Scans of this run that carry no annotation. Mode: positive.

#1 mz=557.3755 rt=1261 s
* 347.2360 1.00
* 99.0820 0.45
* 403.2491 0.39
* 459.2191 0.18
* 291.1840 0.11
* 124.9470 0.07
* 501.2950 0.05
* 74.0471 0.05
* 445.2740 0.05
* 539.4790 0.04

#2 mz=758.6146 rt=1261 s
* 184.0480 1.00
* 381.2880 0.65
* 603.5400 0.16
* 86.1201 0.05
* 663.5911 0.04
* 265.2231 0.04
* 575.4530 0.04

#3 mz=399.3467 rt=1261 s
* 57.0450 1.00
* 105.0361 0.90
* 85.1020 0.78
* 249.2310 0.72
* 198.9770 0.65
* 71.0770 0.59
* 358.7090 0.58
* 146.9960 0.49
* 110.9690 0.48
* 356.8120 0.47
* 101.0850 0.45
* 314.2300 0.43
* 73.0900 0.41
* 123.0761 0.40
* 129.0611 0.40
* 267.2591 0.40
* 83.0220 0.39
* 88.0960 0.38
* 157.1060 0.37
* 295.0240 0.36
* 137.1570 0.35
* 221.1550 0.32

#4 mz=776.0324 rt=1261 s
* 608.0200 1.00
* 183.9561 0.73
* 544.9170 0.72
* 512.8590 0.67
* 428.8770 0.43
* 717.9620 0.40
* 580.8760 0.40
* 516.8050 0.36
* 470.6840 0.35
* 581.1900 0.35
* 142.1230 0.31
* 443.7930 0.28
* 240.2850 0.27
* 485.6580 0.27
* 358.7301 0.26
* 436.9321 0.21
* 471.0191 0.19
* 356.9691 0.18
* 239.2300 0.15
* 552.8850 0.15
* 554.7961 0.14
* 355.9051 0.13

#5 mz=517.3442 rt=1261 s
* 159.0470 1.00
* 381.3760 0.90
* 364.1560 0.31
* 459.2530 0.20
* 363.2420 0.18
* 104.1090 0.15
* 420.2050 0.14
* 265.2550 0.09
* 100.0950 0.05
* 307.0660 0.04
* 419.2810 0.03
* 476.3110 0.03

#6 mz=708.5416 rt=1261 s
* 142.1411 1.00
* 184.0590 0.72
* 608.4870 0.59
* 370.2070 0.47
* 156.1200 0.43
* 100.0770 0.15
* 568.4940 0.11
* 239.0760 0.11
* 330.3870 0.10
* 80.9510 0.07
* 330.0310 0.05
* 227.2111 0.04
* 195.1750 0.04
* 138.0080 0.04
* 66.9301 0.04
* 690.6280 0.03
* 123.9821 0.03
* 622.2690 0.03
* 96.0281 0.03
* 568.8730 0.03
* 655.3160 0.03

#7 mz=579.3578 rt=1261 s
* 481.2440 1.00
* 275.0410 0.96
* 411.1280 0.38
* 561.5151 0.30
* 229.1470 0.24
* 285.0621 0.15
* 287.1371 0.14
* 121.1520 0.12
* 95.0561 0.11
* 417.2330 0.10
* 523.3121 0.10
* 481.6760 0.10
* 81.0410 0.08
* 467.3170 0.08
* 285.9401 0.07
* 125.0421 0.07
* 457.2860 0.07
* 543.5480 0.07
* 165.1171 0.07
* 391.4761 0.07
* 519.4240 0.07
* 84.9840 0.07

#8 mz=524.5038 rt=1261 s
* 184.0531 1.00
* 104.1391 0.68
* 506.4250 0.18
* 86.0800 0.06
* 424.4410 0.06

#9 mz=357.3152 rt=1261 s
* 286.9630 1.00
* 73.0070 0.93
* 97.1250 0.56
* 91.0070 0.56
* 56.9540 0.48
* 135.1310 0.48
* 149.0820 0.48
* 339.2500 0.41
* 92.9811 0.40
* 123.1011 0.39
* 80.9620 0.35
* 83.0660 0.33
* 191.1571 0.32
* 247.2840 0.31
* 283.3040 0.31
* 301.1890 0.30
* 69.0830 0.27
* 137.1761 0.26
* 66.9630 0.24
* 110.9670 0.24
* 265.1971 0.22
* 114.9710 0.22

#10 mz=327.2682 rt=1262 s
* 99.0001 1.00
* 56.9451 0.34
* 233.0271 0.30
* 95.0580 0.19
* 309.1660 0.17
* 175.0170 0.16
* 153.0081 0.13
* 251.0811 0.12
* 109.1070 0.10
* 127.1391 0.09
* 228.9900 0.08
* 71.0050 0.08
* 285.1580 0.08
* 66.9921 0.07
* 173.0520 0.07
* 214.9350 0.07
* 158.9860 0.07
* 123.1221 0.07
* 83.1130 0.07
* 81.0670 0.07
* 145.0330 0.06
* 171.0041 0.06

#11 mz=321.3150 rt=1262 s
* 80.9820 1.00
* 56.9420 0.65
* 97.0990 0.60
* 95.0910 0.58
* 69.0570 0.52
* 82.9950 0.52
* 85.0730 0.51
* 96.1080 0.44
* 109.0630 0.33
* 304.2800 0.31
* 98.0121 0.30
* 110.0520 0.30
* 123.1220 0.26
* 81.9741 0.26
* 67.0560 0.25
* 135.1681 0.24
* 303.9500 0.24
* 113.0011 0.23
* 126.1570 0.21
* 149.0151 0.18
* 121.9460 0.17
* 86.1210 0.17

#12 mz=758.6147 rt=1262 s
* 184.0630 1.00
* 382.3340 0.46
* 381.3480 0.45
* 604.6091 0.19
* 185.0670 0.16
* 664.5831 0.04
* 381.9440 0.03

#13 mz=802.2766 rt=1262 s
* 253.2240 1.00
* 183.9740 0.78
* 281.2021 0.20
* 95.0520 0.10
* 245.2280 0.10
* 81.0100 0.08
* 97.0651 0.07
* 83.0261 0.06
* 280.1750 0.06
* 69.0280 0.05
* 123.1430 0.05
* 324.2470 0.04
* 86.0230 0.04
* 109.0850 0.04
* 184.9670 0.04
* 105.1120 0.03
* 124.9891 0.03

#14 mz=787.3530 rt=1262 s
* 184.0770 1.00
* 314.3120 0.42
* 185.1270 0.20
* 770.3160 0.13
* 309.2251 0.06
* 86.0740 0.05
* 266.1121 0.05
* 265.2691 0.04
* 210.2330 0.03

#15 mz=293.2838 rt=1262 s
* 122.9911 1.00
* 101.0910 0.55
* 149.0320 0.50
* 56.9831 0.18
* 196.9460 0.13
* 71.0420 0.11
* 58.9140 0.09
* 68.9910 0.09
* 81.0130 0.08
* 275.1891 0.08
* 95.0850 0.08
* 85.0681 0.07
* 237.1550 0.07
* 67.0010 0.06
* 135.0330 0.06
* 160.9690 0.05
* 177.0500 0.04
* 101.9041 0.04
* 92.9950 0.04
* 55.0150 0.04
* 233.1120 0.03
* 163.1750 0.03

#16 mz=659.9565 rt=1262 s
* 535.9070 1.00
* 508.9300 0.61
* 409.7750 0.56
* 493.7400 0.52
* 466.7401 0.49
* 617.8660 0.46
* 123.1041 0.18
* 424.7251 0.17
* 452.0380 0.17
* 480.9850 0.17
* 424.1290 0.16
* 522.8921 0.16
* 465.7850 0.14
* 537.1660 0.13
* 575.9980 0.13
* 480.6540 0.13
* 508.0800 0.13
* 588.4410 0.12
* 385.8490 0.10
* 367.1590 0.10
* 575.5710 0.10
* 425.2261 0.10

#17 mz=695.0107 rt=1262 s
* 553.9250 1.00
* 526.7820 0.39
* 511.8230 0.32
* 469.8260 0.30
* 636.0590 0.27
* 357.6690 0.21
* 385.7621 0.21
* 427.8670 0.17
* 586.0280 0.16
* 400.7021 0.15
* 512.2501 0.13
* 512.9610 0.12
* 510.9871 0.11
* 426.8300 0.10
* 427.3630 0.10
* 554.3430 0.09
* 484.7480 0.08
* 632.0950 0.08
* 633.0151 0.07
* 340.1711 0.07
* 326.2760 0.07
* 527.5490 0.07

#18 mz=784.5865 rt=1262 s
* 184.0820 1.00
* 184.9621 0.16
* 455.2451 0.04
* 267.2120 0.03
* 86.0740 0.03
* 109.0211 0.03

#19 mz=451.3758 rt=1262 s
* 391.3830 1.00
* 395.2940 0.58
* 433.3970 0.08
* 339.1800 0.07
* 57.0120 0.05
* 81.0231 0.04
* 141.0150 0.04
* 83.1141 0.04
* 149.0661 0.03

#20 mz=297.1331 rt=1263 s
* 227.0710 1.00
* 225.0710 0.51
* 54.9540 0.49
* 81.0300 0.34
* 297.1290 0.29
* 73.0350 0.29
* 226.0831 0.26
* 56.9231 0.23
* 229.0511 0.19
* 91.0281 0.19
* 83.1060 0.17
* 133.0490 0.17
* 282.9670 0.15
* 68.9090 0.14
* 226.7390 0.14
* 71.0431 0.11
* 85.0330 0.10
* 279.3180 0.09
* 75.0090 0.08
* 281.1580 0.08
* 135.1330 0.08
* 93.1200 0.08

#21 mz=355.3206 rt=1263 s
* 285.0570 1.00
* 72.9380 0.70
* 91.0220 0.69
* 269.0000 0.22
* 56.9670 0.21
* 95.0810 0.11
* 70.9601 0.09
* 67.0300 0.09
* 249.1210 0.08
* 85.0850 0.08
* 111.0311 0.08
* 83.0001 0.07
* 337.2330 0.07
* 97.0110 0.06
* 80.9990 0.06
* 113.0060 0.06
* 109.1240 0.06
* 98.9061 0.05
* 121.1110 0.04
* 303.1381 0.04
* 74.8990 0.04
* 243.1530 0.04

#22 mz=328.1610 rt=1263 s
* 221.1600 1.00
* 239.1071 0.99
* 98.9250 0.36
* 225.0120 0.34
* 57.0510 0.19
* 227.0220 0.15
* 230.1450 0.09
* 234.0381 0.09
* 252.0710 0.08
* 73.0111 0.07
* 154.0651 0.07
* 215.8251 0.07
* 95.0190 0.07
* 144.9080 0.06
* 82.9620 0.06
* 228.1090 0.06
* 232.8020 0.05
* 239.9661 0.05
* 111.0870 0.05
* 68.9480 0.05
* 81.0960 0.05
* 89.1270 0.05

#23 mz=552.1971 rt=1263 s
* 239.0500 1.00
* 240.9960 0.70
* 221.0220 0.60
* 223.0361 0.57
* 355.0400 0.56
* 371.1060 0.54
* 225.1040 0.51
* 383.7760 0.51
* 227.0260 0.46
* 299.1190 0.44
* 301.0130 0.40
* 297.0340 0.33
* 425.8800 0.32
* 295.1670 0.31
* 240.0621 0.29
* 149.0410 0.28
* 369.1090 0.20
* 467.8250 0.20
* 166.9321 0.19
* 222.1090 0.18
* 226.1680 0.15
* 296.0620 0.14

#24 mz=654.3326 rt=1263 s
* 119.0291 1.00
* 581.2581 0.65
* 637.3491 0.63
* 120.0480 0.25
* 525.2891 0.13
* 457.2770 0.12
* 184.0090 0.11
* 554.0471 0.07
* 132.9520 0.06
* 581.7891 0.06
* 518.2731 0.06
* 529.9670 0.05
* 365.0820 0.05
* 184.9501 0.04
* 583.7240 0.04
* 401.1790 0.04
* 73.9450 0.04
* 415.9120 0.04
* 513.2000 0.04
* 239.0760 0.03
* 459.2030 0.03
* 95.0240 0.03

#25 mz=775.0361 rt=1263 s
* 509.9390 1.00
* 714.9050 0.82
* 541.9110 0.77
* 467.7581 0.66
* 425.8000 0.64
* 605.0651 0.61
* 513.8361 0.58
* 482.7931 0.37
* 440.7841 0.35
* 525.9280 0.27
* 577.8190 0.26
* 514.8030 0.25
* 399.7590 0.24
* 424.8610 0.20
* 590.8931 0.19
* 509.0821 0.18
* 536.7720 0.18
* 563.7990 0.17
* 578.1940 0.17
* 540.8420 0.14
* 239.0510 0.14
* 398.7290 0.13

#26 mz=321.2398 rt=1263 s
* 321.2350 1.00
* 81.0250 0.24
* 95.0920 0.23
* 57.0200 0.20
* 97.0021 0.18
* 303.2660 0.17
* 69.0820 0.16
* 85.0621 0.16
* 99.0221 0.15
* 83.0840 0.13
* 71.0390 0.12
* 123.0751 0.10
* 135.0690 0.10
* 121.0740 0.09
* 113.0470 0.09
* 149.0251 0.08
* 54.9811 0.08
* 111.0830 0.07
* 137.0890 0.06
* 107.0250 0.06
* 265.0310 0.06
* 67.0281 0.05

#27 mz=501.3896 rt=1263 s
* 447.3260 1.00
* 419.2291 0.15
* 391.2610 0.11
* 123.1521 0.10
* 299.0990 0.09
* 55.9151 0.09
* 125.1571 0.09
* 124.0991 0.08
* 84.1070 0.07
* 83.0100 0.07
* 390.1400 0.05
* 344.7430 0.05
* 121.0641 0.04
* 85.0190 0.04
* 86.0790 0.04
* 414.9661 0.04
* 97.0340 0.03
* 363.2241 0.03
* 133.1711 0.03

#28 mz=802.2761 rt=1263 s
* 184.0460 1.00
* 254.3170 0.49
* 253.2830 0.33
* 413.3130 0.25
* 95.0971 0.14
* 281.0980 0.08
* 81.0280 0.07
* 282.2770 0.07
* 70.8970 0.06
* 83.0311 0.06
* 184.9391 0.06
* 165.0340 0.05
* 112.0891 0.05
* 86.0391 0.04
* 265.3031 0.04
* 163.0981 0.04
* 264.2081 0.04
* 441.1400 0.04
* 412.9561 0.04
* 767.1130 0.04
* 104.9890 0.04
* 627.2690 0.04

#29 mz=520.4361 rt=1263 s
* 184.0540 1.00
* 104.0751 0.62
* 502.3800 0.18
* 85.9960 0.07
* 159.0300 0.04
* 383.2730 0.04
* 299.9740 0.03

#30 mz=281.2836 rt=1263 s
* 267.0020 1.00
* 56.9480 0.76
* 91.0610 0.72
* 72.9701 0.69
* 95.0291 0.53
* 81.0141 0.43
* 265.0280 0.39
* 69.0041 0.34
* 71.1000 0.32
* 83.0920 0.28
* 54.9620 0.22
* 107.0591 0.21
* 67.0590 0.21
* 123.0011 0.21
* 111.1310 0.20
* 150.9491 0.20
* 225.0560 0.19
* 221.1620 0.18
* 134.9380 0.18
* 97.0721 0.18
* 266.0331 0.17
* 149.0600 0.16

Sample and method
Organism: Homo sapiens
Mass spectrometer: Orbitrap Eclipse
Method: MS/MS in quadrupole linear ion trap
Material: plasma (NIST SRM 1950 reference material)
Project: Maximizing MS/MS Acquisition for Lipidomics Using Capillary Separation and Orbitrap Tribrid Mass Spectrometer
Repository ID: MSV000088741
